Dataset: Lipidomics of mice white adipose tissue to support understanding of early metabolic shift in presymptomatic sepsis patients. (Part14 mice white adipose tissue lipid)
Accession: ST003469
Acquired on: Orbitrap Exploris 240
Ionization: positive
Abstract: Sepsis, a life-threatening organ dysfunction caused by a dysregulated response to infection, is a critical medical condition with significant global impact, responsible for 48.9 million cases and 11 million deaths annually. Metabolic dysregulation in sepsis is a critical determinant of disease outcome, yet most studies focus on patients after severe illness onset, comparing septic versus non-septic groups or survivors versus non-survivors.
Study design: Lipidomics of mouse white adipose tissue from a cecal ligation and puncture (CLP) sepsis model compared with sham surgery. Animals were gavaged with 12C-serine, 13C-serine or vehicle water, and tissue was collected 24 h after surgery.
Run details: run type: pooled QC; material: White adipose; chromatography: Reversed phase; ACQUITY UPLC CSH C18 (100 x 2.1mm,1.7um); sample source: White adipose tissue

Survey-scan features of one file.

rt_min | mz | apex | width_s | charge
4.10 | 497.339 | 7.4e5 | 5 | 1
4.10 | 447.099 | 6.5e5 | 6 | 1
4.11 | 505.087 | 6.4e6 | 5 | 1
4.11 | 489.055 | 2.6e6 | 5 | 1
4.11 | 746.263 | 1.7e6 | 3 | 1
4.11 | 297.279 | 7.0e5 | 4 | -
4.12 | 685.186 | 5.1e6 | 4 | 1
4.12 | 445.120 | 4.6e6 | 5 | -
4.12 | 707.169 | 4.0e6 | 4 | 1
4.12 | 723.143 | 3.6e6 | 5 | 1
4.12 | 577.127 | 3.1e6 | 5 | 1
4.12 | 759.276 | 2.8e6 | 5 | 1
4.12 | 447.118 | 1.2e6 | 5 | -
4.12 | 312.326 | 1.1e6 | 3 | -
4.12 | 637.185 | 9.7e5 | 3 | -
4.12 | 727.142 | 6.5e5 | 3 | -
4.12 | 684.202 | 6.0e5 | 3 | -
4.13 | 446.120 | 2.3e6 | 5 | -
4.13 | 716.228 | 1.1e6 | 6 | -
4.13 | 456.369 | 9.8e5 | 5 | -
4.13 | 820.220 | 6.5e5 | 3 | -
4.14 | 556.174 | 6.3e5 | 29 | -
4.15 | 299.062 | 7.1e6 | 5 | -
4.15 | 638.271 | 5.5e6 | 5 | 1
4.15 | 355.070 | 2.6e6 | 6 | -
4.15 | 597.173 | 2.3e6 | 4 | 1
4.15 | 536.165 | 2.0e6 | 4 | -
4.15 | 281.052 | 1.5e6 | 5 | -
4.15 | 599.151 | 1.3e6 | 9 | -
4.15 | 601.180 | 1.2e6 | 4 | -
4.15 | 600.146 | 1.1e6 | 9 | 1
4.15 | 602.179 | 1.1e6 | 3 | -
4.15 | 652.285 | 1.0e6 | 5 | -
4.15 | 581.198 | 1.0e6 | 5 | -
4.15 | 415.037 | 9.0e5 | 4 | -
4.15 | 357.067 | 8.8e5 | 5 | -
4.15 | 223.067 | 8.7e5 | 3 | -
4.15 | 223.060 | 7.3e5 | 3 | -
4.15 | 580.194 | 6.9e5 | 4 | -
4.15 | 359.028 | 6.5e5 | 5 | -
4.15 | 650.126 | 5.7e5 | 8 | -
4.15 | 637.247 | 5.7e5 | 3 | -
4.16 | 617.153 | 3.0e6 | 4 | 1
4.16 | 594.160 | 2.2e6 | 5 | -
4.16 | 209.102 | 2.1e6 | 5 | -
4.16 | 203.086 | 2.0e6 | 5 | -
4.16 | 461.324 | 1.7e6 | 5 | -
4.16 | 579.198 | 1.4e6 | 5 | -
4.16 | 300.061 | 1.4e6 | 4 | -
4.16 | 610.239 | 1.1e6 | 4 | 1
4.16 | 201.112 | 1.1e6 | 5 | -
4.16 | 633.150 | 1.1e6 | 10 | 1
4.16 | 623.236 | 1.0e6 | 5 | -
4.16 | 628.249 | 8.7e5 | 4 | -
4.16 | 622.237 | 7.5e5 | 4 | -
4.16 | 765.162 | 7.2e5 | 3 | -
4.16 | 766.155 | 5.9e5 | 5 | -
4.17 | 1006.767 | 1.6e6 | 4 | 1
4.17 | 301.059 | 1.2e6 | 4 | -
4.17 | 477.297 | 9.5e5 | 6 | -
4.18 | 503.887 | 4.2e6 | 5 | 2
4.18 | 878.210 | 1.0e6 | 3 | -
4.18 | 879.209 | 1.0e6 | 3 | -
4.18 | 492.405 | 7.5e5 | 9 | -
4.18 | 765.180 | 5.8e5 | 5 | -
4.19 | 822.147 | 7.1e6 | 5 | 1
4.19 | 850.178 | 1.2e6 | 4 | 1
4.19 | 732.186 | 8.3e5 | 4 | 1
4.20 | 649.124 | 8.1e5 | 12 | -
4.24 | 395.352 | 7.6e5 | 5 | -
4.25 | 852.230 | 4.3e6 | 5 | 1
4.25 | 669.177 | 3.6e6 | 5 | 1
4.25 | 723.143 | 3.1e6 | 5 | 1
4.25 | 707.169 | 2.7e6 | 5 | 1
4.25 | 778.210 | 1.2e6 | 4 | 1
4.25 | 653.124 | 7.7e5 | 5 | 1
4.25 | 690.450 | 6.2e5 | 5 | 1
4.26 | 667.177 | 7.7e6 | 5 | -
4.26 | 758.276 | 4.6e6 | 5 | 1
4.26 | 505.087 | 3.2e6 | 5 | 1
4.26 | 744.261 | 3.2e6 | 5 | 1
4.26 | 521.118 | 1.5e6 | 5 | 1
4.26 | 716.229 | 1.1e6 | 3 | 1
4.26 | 806.244 | 1.0e6 | 3 | 1
4.26 | 880.261 | 5.7e5 | 5 | 1
4.27 | 223.064 | 9.6e5 | 12 | -
4.30 | 538.181 | 2.5e6 | 5 | 1
4.30 | 409.368 | 1.5e6 | 5 | 1
4.30 | 482.457 | 1.3e6 | 4 | 1
4.30 | 431.350 | 1.1e6 | 4 | 1
4.30 | 454.426 | 9.9e5 | 5 | 1
4.30 | 468.441 | 7.0e5 | 8 | 1
4.31 | 426.394 | 1.7e6 | 5 | 1
4.32 | 598.149 | 1.6e6 | 5 | 1
4.34 | 927.249 | 1.0e6 | 5 | 1
4.34 | 926.249 | 1.0e6 | 6 | -
4.34 | 211.206 | 9.0e5 | 9 | 1
4.35 | 726.531 | 2.7e6 | 4 | 1
4.36 | 670.468 | 2.5e6 | 4 | 1
4.36 | 878.211 | 7.6e5 | 5 | 1
4.36 | 821.243 | 7.5e5 | 6 | -
4.36 | 864.194 | 6.8e5 | 5 | -
4.36 | 698.499 | 6.7e5 | 5 | 1
4.36 | 764.106 | 6.6e5 | 5 | -
4.37 | 714.250 | 3.4e6 | 5 | 1
4.37 | 850.179 | 1.7e6 | 4 | 1
4.38 | 818.242 | 2.2e6 | 8 | 1
4.38 | 429.089 | 2.0e6 | 6 | 1
4.38 | 788.196 | 1.6e6 | 7 | 1
4.38 | 865.195 | 6.5e5 | 5 | 1
4.39 | 727.143 | 5.3e6 | 8 | 1
4.39 | 783.110 | 4.7e6 | 6 | 1
4.39 | 804.227 | 3.6e6 | 7 | 1
4.39 | 730.538 | 1.2e6 | 6 | 1
4.39 | 526.410 | 1.1e6 | 4 | 1
4.39 | 313.114 | 5.9e5 | 4 | -
4.40 | 852.230 | 3.6e6 | 5 | 1
4.40 | 767.135 | 8.8e5 | 5 | 1
4.40 | 463.340 | 6.7e5 | 5 | 1
4.40 | 856.227 | 6.0e5 | 5 | 1
4.41 | 745.154 | 2.6e6 | 5 | 1
4.41 | 808.223 | 2.0e6 | 9 | 1
4.41 | 503.887 | 1.9e6 | 4 | 2
4.41 | 405.373 | 1.3e6 | 5 | 1
4.41 | 822.236 | 1.1e6 | 9 | 1
4.41 | 339.289 | 9.6e5 | 5 | 1
4.41 | 458.384 | 8.2e5 | 4 | -
4.41 | 441.358 | 7.8e5 | 5 | -
4.41 | 801.119 | 6.8e5 | 5 | 1
4.41 | 201.112 | 6.4e5 | 5 | -
4.41 | 1006.767 | 6.1e5 | 5 | 1
4.41 | 381.336 | 5.7e5 | 5 | -
4.41 | 577.126 | 5.7e5 | 7 | 1
4.42 | 758.276 | 4.9e6 | 7 | 1
4.42 | 836.253 | 4.3e6 | 9 | 1
4.42 | 734.512 | 1.1e6 | 5 | 1
4.42 | 785.147 | 1.0e6 | 9 | 1
4.42 | 426.395 | 8.4e5 | 5 | -
4.42 | 709.168 | 6.5e5 | 5 | 1
4.46 | 221.084 | 1.9e6 | 5 | -
4.46 | 447.383 | 1.7e6 | 6 | 1
4.46 | 1028.227 | 1.2e6 | 10 | -
4.46 | 520.473 | 1.0e6 | 5 | 1
4.46 | 429.373 | 6.6e5 | 5 | 1
4.46 | 464.410 | 6.3e5 | 5 | 1
4.47 | 972.164 | 4.7e6 | 8 | 1
4.47 | 239.095 | 2.5e6 | 5 | 1
4.47 | 535.170 | 2.0e6 | 5 | 1
4.47 | 1029.227 | 1.4e6 | 5 | -
4.47 | 928.248 | 9.4e5 | 5 | -
4.47 | 927.250 | 8.9e5 | 5 | -
4.47 | 542.442 | 7.9e5 | 4 | 1
4.47 | 1031.225 | 7.8e5 | 9 | 1
4.47 | 598.504 | 7.7e5 | 4 | 1
4.47 | 223.059 | 6.8e5 | 3 | -
4.47 | 656.191 | 6.0e5 | 5 | -
4.48 | 580.228 | 3.8e6 | 5 | 1
4.48 | 926.248 | 9.4e5 | 5 | -
4.49 | 424.333 | 2.6e6 | 5 | 1
4.49 | 431.068 | 1.8e6 | 5 | 1
4.49 | 829.584 | 1.8e6 | 5 | 1
4.49 | 423.326 | 9.0e5 | 5 | -
4.50 | 422.399 | 1.9e6 | 5 | 1
4.51 | 822.481 | 4.0e6 | 5 | 1
4.51 | 461.436 | 1.5e6 | 5 | 1
4.52 | 714.249 | 1.7e6 | 4 | 1
4.53 | 666.450 | 7.2e5 | 5 | -
4.54 | 1030.226 | 1.2e6 | 9 | -
4.54 | 1001.195 | 5.9e5 | 5 | -
4.55 | 297.082 | 4.9e6 | 5 | 1
4.55 | 355.070 | 4.7e6 | 5 | 1
4.55 | 751.619 | 3.1e6 | 5 | 1
4.55 | 376.313 | 2.8e6 | 5 | 2
4.55 | 654.210 | 2.4e6 | 5 | -
4.55 | 613.111 | 2.1e6 | 5 | -
4.55 | 550.446 | 1.9e6 | 4 | 1
4.55 | 633.092 | 1.8e6 | 5 | 1
4.55 | 614.110 | 1.5e6 | 3 | -
4.55 | 555.403 | 9.2e5 | 4 | -
4.57 | 299.062 | 7.3e6 | 5 | -
4.57 | 203.086 | 2.2e6 | 4 | -
4.57 | 836.200 | 2.0e6 | 6 | 1
4.57 | 655.211 | 1.7e6 | 5 | -
4.57 | 281.051 | 1.6e6 | 5 | -
4.57 | 300.061 | 1.4e6 | 5 | -
4.57 | 656.209 | 1.2e6 | 4 | -
4.57 | 373.081 | 1.1e6 | 5 | 1
4.57 | 823.605 | 1.1e6 | 5 | 1
4.57 | 225.043 | 9.9e5 | 5 | -
4.57 | 301.059 | 9.6e5 | 4 | -
4.57 | 897.165 | 6.1e5 | 9 | 1
4.58 | 638.179 | 6.9e5 | 5 | -
4.58 | 836.273 | 6.5e5 | 5 | -
4.58 | 517.423 | 6.4e5 | 7 | -
4.58 | 1000.194 | 6.0e5 | 5 | -
4.59 | 626.180 | 1.2e6 | 4 | 1
4.60 | 658.440 | 7.5e5 | 5 | 1
4.61 | 554.442 | 5.1e6 | 5 | 1
4.61 | 778.210 | 1.7e6 | 6 | 1
4.61 | 834.273 | 9.5e5 | 8 | 1
4.61 | 224.128 | 9.1e5 | 53 | -
4.62 | 732.554 | 6.6e5 | 5 | 1
4.62 | 734.513 | 5.7e5 | 7 | 1
4.63 | 743.174 | 2.5e6 | 6 | 1
4.63 | 490.232 | 2.2e6 | 4 | 1
4.63 | 806.243 | 1.7e6 | 7 | 1
4.63 | 554.174 | 5.7e5 | 6 | 1
4.63 | 799.141 | 5.7e5 | 7 | 1
4.64 | 653.124 | 1.2e6 | 6 | 1
4.64 | 688.491 | 8.1e5 | 5 | 1
4.64 | 783.165 | 7.3e5 | 5 | 1
4.64 | 820.259 | 6.5e5 | 5 | 1
4.67 | 691.539 | 9.8e5 | 4 | -
4.67 | 928.249 | 7.4e5 | 3 | -
4.69 | 926.249 | 1.2e6 | 3 | -
4.69 | 759.204 | 6.9e5 | 2 | -
4.70 | 580.228 | 2.6e6 | 2 | 1
4.70 | 579.105 | 1.4e6 | 3 | -
4.70 | 573.127 | 9.3e5 | 2 | -
4.70 | 598.505 | 7.8e5 | 2 | -
4.73 | 836.294 | 7.7e6 | 8 | 1
4.73 | 315.093 | 2.4e6 | 9 | -
4.74 | 297.082 | 7.0e6 | 6 | -
4.74 | 268.978 | 5.8e6 | 6 | -
4.74 | 248.059 | 3.7e6 | 5 | -
4.74 | 802.247 | 3.2e6 | 2 | -
4.74 | 692.464 | 2.7e6 | 4 | -
4.75 | 285.010 | 5.7e6 | 6 | -
4.75 | 415.036 | 3.2e6 | 6 | -
4.75 | 761.209 | 2.8e6 | 8 | -
4.75 | 341.018 | 2.4e6 | 5 | -
4.76 | 778.109 | 6.2e6 | 8 | -
4.76 | 281.051 | 4.7e6 | 5 | -
4.76 | 227.022 | 3.2e6 | 5 | -
4.76 | 758.220 | 2.1e6 | 3 | -
4.76 | 283.030 | 1.8e6 | 6 | -
4.77 | 223.064 | 7.3e6 | 6 | -
4.77 | 817.259 | 7.0e6 | 6 | -
4.77 | 803.244 | 5.6e6 | 7 | -
4.77 | 791.248 | 4.3e6 | 6 | 1
4.77 | 308.026 | 3.0e6 | 6 | -
4.77 | 227.451 | 2.9e6 | 6 | -
4.78 | 790.248 | 5.2e6 | 8 | -
4.78 | 827.244 | 2.3e6 | 7 | -
4.82 | 740.523 | 2.1e6 | 4 | -
4.82 | 613.164 | 2.1e6 | 15 | -
4.82 | 714.506 | 1.0e6 | 5 | -
4.83 | 629.196 | 2.4e6 | 38 | -
4.83 | 926.249 | 1.5e6 | 2 | -
4.84 | 793.249 | 1.1e6 | 5 | -
4.84 | 615.162 | 7.6e5 | 5 | -
4.85 | 912.197 | 3.2e6 | 5 | 1
4.85 | 431.086 | 5.7e5 | 4 | -
4.86 | 573.126 | 1.8e6 | 4 | 1
4.86 | 630.194 | 1.5e6 | 36 | -
4.86 | 580.228 | 6.7e5 | 3 | -
4.87 | 751.620 | 2.8e6 | 5 | 1
4.87 | 376.314 | 1.9e6 | 5 | 2
4.87 | 448.117 | 9.0e5 | 5 | -
4.87 | 852.232 | 5.8e5 | 7 | -
4.88 | 760.528 | 1.5e6 | 7 | -
4.88 | 624.519 | 1.3e6 | 5 | 1
4.88 | 568.458 | 1.1e6 | 4 | 1
4.90 | 608.465 | 9.5e5 | 6 | -
4.91 | 791.211 | 7.2e6 | 5 | 1
4.91 | 788.196 | 1.7e6 | 4 | 1
4.91 | 730.245 | 1.1e6 | 9 | -
4.91 | 764.106 | 7.9e5 | 4 | -
4.92 | 783.109 | 3.2e6 | 6 | 1
4.92 | 762.541 | 8.9e5 | 12 | 1
4.92 | 655.103 | 7.8e5 | 4 | 1
4.92 | 672.242 | 7.0e5 | 17 | -
4.94 | 804.227 | 1.9e6 | 5 | 1
4.94 | 764.270 | 9.0e5 | 5 | -
4.94 | 466.425 | 6.7e5 | 5 | -
4.95 | 705.212 | 2.7e6 | 37 | 1
4.95 | 752.546 | 6.8e5 | 4 | 1
4.96 | 692.465 | 7.5e5 | 7 | 1
4.96 | 731.246 | 7.3e5 | 7 | 1
4.96 | 555.176 | 5.9e5 | 44 | -
4.97 | 801.161 | 1.9e6 | 6 | 1
4.97 | 645.476 | 1.6e6 | 7 | 2
4.98 | 850.252 | 1.1e6 | 3 | 1
4.98 | 430.653 | 7.0e5 | 6 | 3
4.98 | 777.139 | 6.8e5 | 6 | -
4.99 | 595.136 | 7.7e5 | 7 | -
4.99 | 423.383 | 5.9e5 | 5 | -
5.00 | 503.108 | 5.4e6 | 5 | 1
5.00 | 614.162 | 1.5e6 | 15 | -
5.00 | 716.522 | 6.2e5 | 8 | 1
5.01 | 624.255 | 1.5e6 | 5 | 1
5.01 | 686.182 | 1.4e6 | 5 | 1
5.01 | 597.224 | 8.2e5 | 11 | -
5.01 | 579.196 | 7.1e5 | 8 | -
5.02 | 865.233 | 1.0e6 | 14 | 1
5.02 | 878.570 | 6.3e5 | 6 | 1
5.04 | 596.223 | 1.5e6 | 11 | -
5.04 | 897.167 | 8.2e5 | 10 | 1
5.05 | 819.244 | 2.1e6 | 5 | 1
5.05 | 656.190 | 1.8e6 | 5 | 1
5.05 | 896.166 | 8.4e5 | 12 | -
5.07 | 818.243 | 2.5e6 | 5 | -
5.07 | 940.228 | 7.6e5 | 5 | 1
5.08 | 912.197 | 2.5e6 | 6 | 1
5.08 | 968.259 | 8.5e5 | 5 | 1
5.08 | 675.544 | 8.3e5 | 7 | 1
5.09 | 668.465 | 4.6e6 | 6 | 1
5.09 | 864.232 | 1.2e6 | 13 | -
5.09 | 850.177 | 8.1e5 | 5 | 1
5.10 | 566.213 | 3.7e6 | 5 | 1
5.10 | 822.146 | 3.6e6 | 5 | 1
5.10 | 878.203 | 9.6e5 | 5 | 1
5.10 | 411.383 | 7.1e5 | 8 | 1
5.11 | 972.164 | 4.1e6 | 8 | 1
5.11 | 1000.195 | 7.4e5 | 8 | 1
5.12 | 1028.227 | 1.2e6 | 8 | 1
5.12 | 852.231 | 8.2e5 | 11 | 1
5.12 | 566.442 | 5.7e5 | 6 | 1
5.13 | 595.137 | 4.0e6 | 5 | 1
5.13 | 672.218 | 1.4e6 | 5 | 1
5.13 | 628.494 | 7.5e5 | 5 | 1
5.13 | 655.194 | 7.0e5 | 5 | -
5.14 | 700.253 | 2.3e6 | 4 | 1
5.14 | 624.520 | 1.5e6 | 5 | 1
5.14 | 728.284 | 8.5e5 | 5 | 1
5.15 | 552.197 | 2.7e6 | 7 | 1
5.16 | 535.170 | 5.0e6 | 5 | 1
5.16 | 778.538 | 1.2e6 | 5 | 1
5.16 | 900.560 | 9.1e5 | 5 | 1
5.16 | 686.512 | 8.6e5 | 12 | 1
5.16 | 910.273 | 6.2e5 | 6 | 1
5.16 | 577.217 | 5.8e5 | 5 | 1
5.17 | 754.538 | 2.9e6 | 7 | 1
5.17 | 517.160 | 8.6e5 | 6 | -
5.17 | 854.209 | 6.6e5 | 5 | 1
5.18 | 736.528 | 3.9e6 | 9 | 1
5.18 | 383.331 | 8.1e5 | 5 | 1
5.18 | 983.313 | 5.8e5 | 5 | 1
5.18 | 982.313 | 5.8e5 | 5 | -
5.20 | 926.249 | 4.9e6 | 5 | 1
5.22 | 718.481 | 3.1e6 | 7 | 1
5.22 | 678.507 | 1.2e6 | 8 | 1
5.25 | 471.381 | 1.7e6 | 5 | 1
5.25 | 707.112 | 7.5e5 | 5 | 1
5.25 | 487.355 | 6.0e5 | 5 | 1
5.26 | 449.399 | 4.6e6 | 5 | 1
5.26 | 466.425 | 2.7e6 | 5 | 1
5.26 | 522.488 | 2.2e6 | 5 | 1
5.26 | 431.388 | 1.9e6 | 6 | 1
5.26 | 780.553 | 1.7e6 | 7 | 1
5.26 | 494.457 | 1.6e6 | 5 | 1
5.26 | 738.304 | 1.4e6 | 5 | 1
5.26 | 714.214 | 1.1e6 | 5 | 1
5.27 | 508.473 | 1.0e6 | 6 | 1
5.27 | 211.206 | 9.4e5 | 5 | -
5.27 | 667.177 | 8.3e5 | 7 | -
5.27 | 645.476 | 5.9e5 | 5 | 2
5.27 | 668.177 | 5.9e5 | 7 | -
5.28 | 818.242 | 6.6e6 | 6 | -
5.28 | 821.240 | 2.1e6 | 6 | 1
5.28 | 788.107 | 6.3e5 | 6 | 1
5.28 | 829.106 | 5.9e5 | 5 | 1
5.28 | 764.252 | 5.7e5 | 5 | -
5.29 | 767.135 | 7.7e6 | 6 | 1
5.29 | 745.154 | 3.8e6 | 5 | 1
5.29 | 701.560 | 2.6e6 | 6 | 1
5.29 | 738.542 | 2.2e6 | 14 | 1
5.29 | 788.196 | 1.8e6 | 5 | 1
5.29 | 764.087 | 9.2e5 | 5 | -
5.29 | 764.106 | 7.9e5 | 5 | -
5.30 | 674.165 | 1.5e6 | 5 | 1
5.30 | 380.331 | 1.0e6 | 5 | 1
5.30 | 822.146 | 6.7e5 | 5 | -
5.30 | 823.146 | 6.5e5 | 5 | 1
5.32 | 819.242 | 5.3e6 | 6 | 1
5.32 | 462.147 | 2.0e6 | 6 | 1
5.32 | 554.175 | 1.1e6 | 70 | -
5.33 | 612.200 | 5.5e6 | 7 | 1
5.33 | 716.522 | 5.7e5 | 6 | -
5.35 | 388.394 | 1.2e6 | 76 | -
5.35 | 1036.255 | 8.6e5 | 3 | 1
5.35 | 730.245 | 7.7e5 | 21 | -
5.36 | 804.553 | 4.1e6 | 7 | 1
5.37 | 854.570 | 2.9e6 | 7 | 1
5.39 | 928.248 | 2.3e6 | 7 | 1
5.39 | 927.251 | 2.1e6 | 9 | -
5.39 | 910.271 | 7.5e5 | 7 | -
5.40 | 941.230 | 4.1e6 | 6 | 1
5.40 | 940.229 | 4.0e6 | 6 | -
5.40 | 804.266 | 3.1e6 | 7 | 1
5.40 | 704.524 | 2.0e6 | 10 | 1
5.40 | 954.241 | 1.5e6 | 6 | 1
5.40 | 684.256 | 1.2e6 | 6 | -
5.40 | 911.274 | 8.0e5 | 7 | -
5.40 | 696.256 | 5.9e5 | 6 | -
5.41 | 371.101 | 5.0e6 | 8 | 1
5.41 | 726.305 | 3.3e6 | 6 | 1
5.41 | 577.126 | 3.0e6 | 5 | 1
5.41 | 684.454 | 2.4e6 | 5 | 1
5.41 | 203.086 | 1.9e6 | 6 | -
